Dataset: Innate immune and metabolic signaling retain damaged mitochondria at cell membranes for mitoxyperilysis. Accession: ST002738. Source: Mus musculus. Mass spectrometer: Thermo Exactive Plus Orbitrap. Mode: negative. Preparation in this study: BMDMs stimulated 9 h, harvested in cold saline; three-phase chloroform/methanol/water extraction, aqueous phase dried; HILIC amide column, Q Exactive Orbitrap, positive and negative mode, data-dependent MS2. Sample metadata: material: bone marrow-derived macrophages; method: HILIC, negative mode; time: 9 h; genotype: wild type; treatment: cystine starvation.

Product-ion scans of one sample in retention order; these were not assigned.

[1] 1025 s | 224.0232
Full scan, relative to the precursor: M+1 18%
59.0133 100 / 60.0166 52 / 141.0170 12 / 142.0203 24

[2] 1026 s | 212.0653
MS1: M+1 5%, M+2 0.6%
88.0403 100 / 130.0623 17

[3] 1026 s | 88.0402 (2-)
88.0403 100 / 91.6324 2

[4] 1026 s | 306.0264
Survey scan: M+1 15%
59.0133 100 / 60.0166 33 / 141.0171 39 / 142.0203 39

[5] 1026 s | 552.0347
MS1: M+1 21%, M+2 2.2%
59.0133 27 / 60.0166 4 / 141.0170 100 / 142.0203 40

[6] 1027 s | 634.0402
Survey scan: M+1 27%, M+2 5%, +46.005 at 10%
59.0133 23 / 141.0170 100 / 142.0203 32

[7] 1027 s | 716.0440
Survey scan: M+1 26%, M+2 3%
59.0133 16 / 141.0170 100 / 142.0203 28 / 223.0201 5

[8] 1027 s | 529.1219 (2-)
59.0133 10 / 88.0403 58 / 112.0517 5 / 116.9725 6 / 118.9696 82 / 130.0623 100 / 141.0171 23 / 170.0436 9 / 212.0654 20 / 241.0917 9 / 283.1136 8

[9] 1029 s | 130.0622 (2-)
88.0403 100

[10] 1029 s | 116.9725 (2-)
59.0133 100 / 73.0290 8 / 116.9725 12

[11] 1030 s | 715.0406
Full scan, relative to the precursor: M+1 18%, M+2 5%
59.0133 14 / 141.0170 100 / 223.0201 6

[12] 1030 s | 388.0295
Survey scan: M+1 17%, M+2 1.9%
59.0133 84 / 60.0166 20 / 141.0171 100 / 142.0204 66

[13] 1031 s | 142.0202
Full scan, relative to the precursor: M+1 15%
59.0133 99 / 60.0167 100

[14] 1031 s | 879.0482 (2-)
141.0170 100 / 223.0201 12

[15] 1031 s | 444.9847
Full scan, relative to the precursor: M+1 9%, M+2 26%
59.0133 7 / 116.9725 100 / 141.0170 14

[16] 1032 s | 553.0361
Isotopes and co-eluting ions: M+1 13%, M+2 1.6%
59.0133 30 / 61.0175 4 / 141.0171 100 / 142.0204 19 / 143.0212 30

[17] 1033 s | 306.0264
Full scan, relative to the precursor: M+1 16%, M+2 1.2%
59.0133 100 / 60.0166 34 / 141.0171 39 / 142.0204 38

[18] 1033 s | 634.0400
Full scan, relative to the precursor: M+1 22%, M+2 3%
59.0133 23 / 141.0170 100 / 142.0203 32

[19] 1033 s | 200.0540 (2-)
74.0244 35 / 118.0511 100

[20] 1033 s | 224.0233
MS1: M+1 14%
59.0133 100 / 60.0167 47 / 141.0171 11 / 142.0204 23

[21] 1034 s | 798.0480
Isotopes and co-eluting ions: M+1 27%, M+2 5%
59.0133 14 / 141.0171 100 / 142.0203 24 / 223.0201 8

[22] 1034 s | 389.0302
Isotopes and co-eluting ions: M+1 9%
59.0133 91 / 60.0166 9 / 61.0176 20 / 141.0171 100 / 142.0204 21 / 143.0212 58

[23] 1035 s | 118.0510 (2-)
72.0087 6 / 74.0244 100 / 118.0511 21

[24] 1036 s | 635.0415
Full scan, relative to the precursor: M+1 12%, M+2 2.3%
59.0133 24 / 141.0171 100 / 142.0203 19 / 143.0212 23

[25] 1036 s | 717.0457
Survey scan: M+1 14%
59.0133 16 / 141.0171 100 / 142.0204 17 / 143.0212 19 / 223.0201 4

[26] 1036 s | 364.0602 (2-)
59.0133 4 / 74.0244 8 / 116.9726 5 / 118.0511 100 / 200.0543 9

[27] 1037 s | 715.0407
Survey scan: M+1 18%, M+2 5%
59.0133 14 / 141.0170 100 / 223.0201 6

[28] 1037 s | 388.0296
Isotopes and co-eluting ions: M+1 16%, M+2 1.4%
59.0133 81 / 60.0166 19 / 141.0171 100 / 142.0203 64

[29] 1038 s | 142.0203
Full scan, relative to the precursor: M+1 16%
59.0133 96 / 60.0167 100

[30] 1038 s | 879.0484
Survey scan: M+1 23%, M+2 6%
141.0170 100 / 223.0201 12

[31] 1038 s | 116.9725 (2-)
59.0133 100 / 73.0291 16 / 116.9726 11

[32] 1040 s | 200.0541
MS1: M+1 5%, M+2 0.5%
74.0244 34 / 118.0510 100

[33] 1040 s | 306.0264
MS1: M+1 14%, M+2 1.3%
59.0133 100 / 60.0166 32 / 141.0171 41 / 142.0203 37

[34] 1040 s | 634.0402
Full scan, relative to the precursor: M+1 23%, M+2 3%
59.0133 23 / 141.0171 100 / 142.0204 34

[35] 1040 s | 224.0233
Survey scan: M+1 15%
59.0133 100 / 60.0166 47 / 141.0170 13 / 142.0204 25

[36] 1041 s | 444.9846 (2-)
59.0133 8 / 96.0091 4 / 116.9726 100 / 141.0171 15

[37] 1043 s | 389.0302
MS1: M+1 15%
59.0133 92 / 60.0166 9 / 61.0176 20 / 141.0171 100 / 142.0204 19 / 143.0212 56

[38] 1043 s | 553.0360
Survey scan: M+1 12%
59.0133 29 / 141.0171 100 / 142.0204 20 / 143.0212 30

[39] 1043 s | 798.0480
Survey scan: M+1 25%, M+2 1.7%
59.0133 14 / 141.0171 100 / 142.0203 24 / 223.0201 7

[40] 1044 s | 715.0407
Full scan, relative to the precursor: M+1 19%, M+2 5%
59.0133 14 / 141.0170 100 / 223.0201 6
